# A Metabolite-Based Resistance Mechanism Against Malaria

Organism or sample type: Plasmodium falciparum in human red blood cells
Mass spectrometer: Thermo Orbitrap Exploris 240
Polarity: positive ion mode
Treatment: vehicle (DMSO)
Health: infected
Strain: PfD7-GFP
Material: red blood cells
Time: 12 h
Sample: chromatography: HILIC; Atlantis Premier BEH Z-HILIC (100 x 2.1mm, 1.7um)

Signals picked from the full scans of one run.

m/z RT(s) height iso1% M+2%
199.180 314 1.3e5 - -
707.221 315 8.4e4 - -
76.039 317 3.2e5 - -
118.086 318 2.5e5 6 -
202.143 318 8.2e4 - -
374.301 319 6.9e4 - -
201.131 319 6.6e4 - -
166.086 320 4.3e5 - -
159.149 320 1.1e5 - -
111.091 321 2.3e5 - -
139.122 322 7.1e4 - -
171.149 323 2.6e5 - -
118.086 324 2.5e5 - -
144.097 324 8.3e4 - -
262.085 324 6.5e4 - -
265.101 324 5.9e4 - -
195.122 325 2.8e5 - -
700.137 325 2.2e5 - -
237.087 325 5.9e4 - -
76.039 326 3.0e5 - -
188.139 326 2.1e5 - -
69.070 327 1.1e5 - -
701.140 327 9.2e4 - -
87.100 328 2.5e5 - -
144.098 329 2.5e5 - -
144.048 329 9.1e4 - -
144.094 329 6.4e4 - -
260.124 330 6.6e4 - -
74.096 331 5.6e5 - -
132.098 331 3.0e5 - -
145.099 331 1.3e5 - -
754.287 331 1.3e5 - -
259.047 332 7.4e4 - -
132.109 332 5.9e4 - -
76.039 333 3.0e5 - -
217.154 333 7.2e4 - -
92.110 334 4.6e5 - -
69.070 334 1.8e5 - -
132.094 334 7.1e4 - -
769.252 335 9.6e4 - -
116.082 335 6.4e4 - -
79.021 337 5.5e5 - -
92.110 337 5.0e5 - -
76.039 337 3.2e5 - -
133.099 338 2.0e5 - -
69.070 338 1.8e5 - -
175.086 338 1.5e5 - -
244.092 338 1.2e5 - -
144.109 338 9.1e4 - -
785.225 338 7.9e4 49 -
836.259 338 7.8e4 - -
265.120 338 7.8e4 - -
281.029 338 7.4e4 - -
408.206 338 4.5e5 20 5
176.128 338 3.7e5 - -
132.106 338 1.8e5 - -
138.115 338 1.6e5 - -
319.115 338 9.4e4 - -
266.119 338 7.3e4 29 -
447.202 338 5.9e4 - -
144.105 339 3.4e5 - -
132.105 339 3.0e5 - -
447.255 339 2.5e5 21 -
146.106 339 2.3e5 9 -
282.048 339 7.6e4 - -
527.249 339 7.5e4 - -
619.184 339 5.9e4 - -
188.139 340 4.1e5 12 -
144.048 340 1.0e5 - -
279.133 341 1.2e5 17 -
266.108 341 1.1e5 - -
122.071 342 4.1e5 - -
759.270 342 2.4e5 42 -
309.118 342 1.6e5 10 -
267.127 342 6.9e4 - -
188.070 343 4.7e5 - -
166.084 343 1.8e5 - -
188.139 344 4.9e5 - -
329.207 344 6.8e4 - -
144.106 345 3.2e5 - -
145.099 345 1.7e5 - -
144.107 345 1.6e5 - -
374.301 345 8.2e4 - -
186.112 346 3.0e5 - -
83.060 347 2.1e5 - -
190.143 347 1.5e5 8 -
195.122 348 3.2e5 - -
360.198 348 2.3e5 16 -
114.066 348 2.2e5 - -
276.101 349 4.7e5 23 -
186.112 350 4.4e5 - -
178.086 350 6.9e4 - -
159.091 351 1.1e5 - -
274.122 351 7.2e4 - -
281.008 351 5.9e4 - -
261.180 352 1.3e5 15 -
140.068 352 1.2e5 - -
76.075 352 6.2e4 - -
156.042 353 4.7e5 - -
520.250 353 2.8e5 23 -
733.254 353 2.0e5 48 13
90.055 353 1.7e5 - -
206.094 353 6.4e4 - -
382.190 353 6.3e4 - -
361.219 354 3.4e5 14 -
433.240 354 1.3e5 24 -
455.222 354 1.2e5 - -
471.195 354 1.0e5 22 -
118.079 354 9.9e4 - -
156.042 355 5.3e5 - -
164.128 355 2.5e5 6 -
636.334 355 1.0e5 42 -
303.191 356 4.1e5 14 -
162.123 357 2.8e5 - -
194.117 357 2.7e5 - -
188.128 357 2.0e5 - -
118.082 358 2.0e5 - -
118.080 358 9.6e4 - -
233.078 358 6.8e4 - -
118.083 360 5.0e5 - -
299.134 361 3.3e5 18 -
146.092 361 2.5e5 - -
339.146 361 1.4e5 - -
111.091 362 4.8e5 - -
184.133 362 3.9e5 13 -
119.083 362 3.0e5 - -
86.096 362 2.0e5 - -
118.091 362 1.4e5 - -
317.158 362 9.5e4 - -
653.296 362 7.4e4 34 -
184.090 362 6.5e4 - -
346.233 363 1.4e5 - -
273.121 363 7.6e4 - -
230.151 363 6.6e4 - -
140.068 364 1.5e5 - -
90.055 364 1.9e5 - -
116.070 364 1.2e5 - -
257.147 364 1.0e5 - -
156.072 365 4.9e5 - -
358.233 365 1.1e5 26 -
184.133 366 4.4e5 - -
118.104 367 6.6e4 - -
189.131 368 3.7e5 - -
83.060 368 2.0e5 - -
215.139 368 1.5e5 - -
194.117 369 3.0e5 - -
88.075 369 1.8e5 - -
177.134 370 2.3e5 - -
171.149 371 2.1e5 - -
383.138 372 2.6e5 16 -
133.032 373 1.9e5 - -
614.271 373 8.5e4 28 -
72.081 375 1.3e5 - -
203.223 375 1.1e5 13 -
162.076 375 1.1e5 - -
60.055 375 9.2e4 - -
104.053 376 1.2e5 - -
170.117 376 1.1e5 11 -
138.048 376 7.6e4 - -
155.069 376 7.3e4 - -
158.068 376 6.7e4 - -
113.107 377 1.9e5 - -
185.983 378 3.2e5 - -
145.133 378 7.6e4 - -
241.146 381 7.7e4 - -
144.102 384 3.7e5 - -
145.108 384 6.4e4 - -
90.055 385 1.7e5 - -
76.039 385 1.3e5 - -
87.044 385 6.7e4 - -
251.069 387 3.8e5 9 5
113.107 387 2.1e5 - -
476.249 387 2.0e5 25 -
240.180 387 8.1e4 - -
241.147 388 7.1e4 - -
189.131 389 4.1e5 5 -
79.021 389 3.3e5 - -
223.031 389 8.9e4 - -
186.981 392 1.1e5 - -
186.112 394 2.3e5 12 -
97.076 394 8.2e4 - -
113.107 395 2.3e5 - -
194.117 396 3.6e5 - -
184.985 396 2.7e5 - -
115.123 396 1.4e5 - -
393.338 396 6.4e4 - -
115.086 396 6.4e4 - -
194.117 400 3.7e5 - -
374.301 401 8.9e4 - -
241.162 401 8.0e4 11 70
375.321 401 7.5e4 24 -
114.066 402 2.2e5 - -
119.089 403 2.8e5 - -
84.081 404 1.5e5 - -
189.987 404 1.4e5 - -
168.069 404 1.4e5 - -
346.197 404 7.7e4 - -
205.961 404 6.5e4 - -
745.219 404 5.9e4 52 -
88.075 405 2.4e5 - -
278.116 405 1.8e5 10 -
174.013 405 1.0e5 - -
241.148 405 8.7e4 - -
212.106 405 6.6e4 - -
341.012 405 6.3e4 - -
114.066 407 2.4e5 - -
130.082 407 1.2e5 - -
118.082 407 1.2e5 - -
273.109 407 8.0e4 - -
700.137 407 7.5e4 36 -
185.983 408 4.0e5 7 -
148.097 409 8.3e4 - -
619.162 409 6.8e4 - -
202.053 410 3.9e5 9 -
76.039 411 1.6e5 - -
733.254 412 2.6e5 51 10
167.012 412 5.8e4 - -
185.983 413 4.1e5 - -
130.084 413 1.6e5 - -
64.016 413 1.6e5 - -
276.155 413 9.0e4 - -
130.081 413 7.0e4 - -
261.037 413 6.6e4 - -
546.233 413 6.6e4 - -
76.094 414 3.6e5 - -
745.254 414 3.1e5 44 16
467.143 414 1.1e5 - -
455.143 414 9.4e4 - -
101.059 414 8.4e4 - -
281.147 414 8.1e4 - -
100.075 414 7.6e4 - -
417.155 414 7.1e4 - -
220.011 414 7.1e4 - -
328.138 414 7.0e4 - -
303.084 414 6.7e4 - -
122.099 414 6.2e4 - -
325.066 414 6.0e4 - -
410.225 414 4.5e5 19 -
174.050 414 3.2e5 8 -
152.068 414 1.6e5 - -
190.024 414 1.5e5 - -
218.149 414 1.3e5 15 -
339.105 414 1.0e5 - -
230.113 414 9.8e4 - -
433.161 414 9.5e4 - -
445.161 414 8.4e4 - -
168.042 414 7.5e4 - -
767.236 414 6.5e4 58 -
405.155 414 6.4e4 - -
337.066 414 6.3e4 - -
596.221 414 6.3e4 - -
144.957 414 6.2e4 - -
160.099 415 1.1e5 13 28
303.129 415 6.1e4 - -
111.091 416 5.3e5 - -
203.223 416 2.5e5 - -
70.065 417 1.6e5 - -
88.075 418 3.0e5 - -
79.021 418 2.8e5 - -
204.134 418 1.1e5 - -
182.079 419 4.7e5 9 -
184.985 419 2.5e5 - -
221.092 419 1.6e5 - -
106.086 419 9.6e4 - -
244.111 420 1.7e5 15 -
241.094 420 8.1e4 - -
185.128 420 8.1e4 - -
194.138 421 3.5e5 9 -
225.121 421 1.2e5 - -
294.154 421 1.1e5 - -
74.078 422 1.2e5 - -
171.149 423 2.1e5 - -
158.092 424 1.1e5 - -
175.144 425 2.9e5 9 -
684.163 425 7.5e4 41 -
175.115 425 2.9e5 5 -
237.087 425 1.9e5 14 -
200.128 425 1.4e5 - -
208.063 425 5.9e4 - -
146.081 426 8.3e4 - -
731.238 427 4.5e5 44 11
64.016 427 2.1e5 - -
117.067 427 2.0e5 - -
158.092 427 1.8e5 - -
83.060 427 1.6e5 - -
403.114 427 1.2e5 - -
425.096 427 1.1e5 - -
283.132 427 9.4e4 - -
278.116 427 7.6e4 - -
74.078 428 3.1e5 - -
170.969 428 2.8e5 - -
160.034 428 2.4e5 9 -
120.084 428 2.0e5 - -
176.008 428 1.1e5 - -
138.052 428 8.9e4 - -
601.318 428 7.3e4 37 -
309.035 428 6.7e4 - -
287.053 428 6.5e4 - -
540.159 428 6.0e4 - -
186.943 429 1.4e5 - -
98.071 429 7.3e4 - -
115.123 431 1.7e5 - -
189.123 431 7.3e4 - -
203.223 432 4.0e5 12 -
241.161 432 7.0e4 - -
185.983 433 3.2e5 - -
146.117 434 3.1e5 - -
83.060 434 1.7e5 - -
76.039 435 1.2e5 - -
170.117 435 8.7e4 - -
195.122 436 2.5e5 - -
88.075 436 2.4e5 - -
240.180 436 7.8e4 - -
194.117 437 3.7e5 - -
114.066 437 2.5e5 - -
75.100 437 2.5e5 - -
100.112 437 1.2e5 - -
284.206 437 6.8e4 - -
79.021 438 2.5e5 - -
64.016 438 1.9e5 - -
374.301 438 6.9e4 23 -
193.008 438 6.8e4 - -
190.979 439 6.5e4 - -
69.045 439 6.2e4 - -
64.016 440 1.8e5 - -
184.094 440 1.2e5 - -
76.039 440 1.1e5 - -
130.159 441 3.2e5 - -
139.123 442 1.9e5 11 -
184.180 442 1.2e5 - -
132.102 443 5.5e5 - -
219.097 443 3.0e5 - -
241.079 443 9.7e4 - -
114.091 443 8.5e4 - -
217.104 443 6.4e4 - -
215.139 444 2.7e5 10 -
115.123 444 2.6e5 7 -
64.016 444 1.8e5 - -
194.117 445 3.9e5 - -
184.985 445 2.6e5 9 -
241.147 445 7.2e4 - -
74.098 445 6.7e4 - -
132.102 447 5.2e5 - -
305.148 447 1.7e5 - -
79.021 448 2.7e5 - -
122.924 448 2.7e5 - -
171.149 448 2.0e5 - -
146.165 448 1.6e5 - -
102.127 448 1.3e5 - -
258.899 448 8.2e4 - -
264.844 448 6.7e4 - -
143.154 448 6.3e4 - -
103.039 449 2.5e5 - -
79.989 449 1.8e5 - -
230.151 449 1.6e5 - -
368.219 449 1.3e5 23 -
189.052 449 9.8e4 - -
70.065 449 8.9e4 - -
163.109 449 8.6e4 - -
102.091 449 7.5e4 - -
242.018 449 6.8e4 - -
233.078 450 3.3e5 8 11
124.922 450 1.9e5 - -
156.042 450 9.1e4 - -
241.147 450 6.6e4 - -
315.156 450 6.5e4 - -
140.994 450 5.9e4 - -
277.104 451 3.6e5 - -
202.143 451 1.6e5 10 -
190.143 451 1.1e5 - -
509.876 451 9.7e4 - -
700.137 451 7.9e4 - -
612.715 451 7.1e4 - -
132.102 451 5.0e5 - -
188.101 451 3.9e5 - -
165.054 451 2.4e5 - -
425.915 451 1.6e5 - -
321.130 451 1.2e5 15 -
176.128 451 9.5e4 - -
593.837 451 6.8e4 - -
136.075 451 6.1e4 - -
341.954 452 1.0e5 - -
81.988 452 8.6e4 - -
677.798 452 5.9e4 - -
365.156 452 5.9e4 - -
264.013 453 1.0e5 - -
259.991 453 8.1e4 - -
60.304 454 8.7e4 - -
530.281 455 3.2e5 25 6
344.857 455 1.0e5 - -
428.818 455 6.0e4 - -
222.940 456 2.6e5 - -
260.896 456 1.8e5 - -
568.237 456 1.3e5 31 -
606.192 456 6.5e4 27 -
300.084 458 2.3e5 - -
338.040 458 1.1e5 - -
258.996 458 6.3e4 - -
192.123 460 5.6e5 8 -
230.078 460 2.4e5 - -
